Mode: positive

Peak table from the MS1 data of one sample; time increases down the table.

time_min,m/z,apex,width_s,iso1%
46.88,608.268,5.4e3,27,-
46.91,1110.625,8.9e3,31,-
46.91,249.181,7.9e3,25,-
46.91,724.492,7.5e3,10,-
46.91,1124.618,4.8e3,15,-
46.94,729.526,1.2e4,102,-
46.94,300.716,9.8e3,25,-
46.97,1105.667,6.6e3,31,-
46.97,817.523,6.0e3,35,-
46.97,618.452,4.3e3,15,-
47.01,779.567,2.8e4,69,-
47.01,801.549,8.0e3,41,-
47.01,540.620,5.4e3,22,-
47.01,304.637,4.7e3,31,-
47.04,810.902,1.5e4,23,-
47.04,266.232,1.4e4,14,-
47.04,796.557,7.1e3,16,-
47.04,380.023,5.4e3,38,-
47.07,236.184,4.2e4,22,-
47.07,1139.652,3.4e4,223,78
47.07,618.517,1.3e4,77,-
47.07,235.165,8.9e3,40,-
47.07,142.097,8.7e3,31,-
47.07,188.021,6.7e3,12,-
47.07,798.565,4.9e3,20,-
47.11,780.570,1.4e4,45,-
47.11,279.159,9.1e3,12,-
47.11,551.351,8.8e3,37,-
47.14,856.525,2.1e4,77,51
47.14,1125.684,2.0e4,118,-
47.14,266.232,1.8e4,38,-
47.14,840.501,9.7e3,79,-
47.14,188.019,8.1e3,29,-
47.14,740.494,5.9e3,67,-
47.17,610.269,6.3e3,16,-
47.17,377.035,5.1e3,16,-
47.24,708.459,1.2e4,30,-
47.24,540.599,5.7e3,32,-
47.27,617.514,3.7e4,81,-
47.27,782.506,4.6e3,23,-
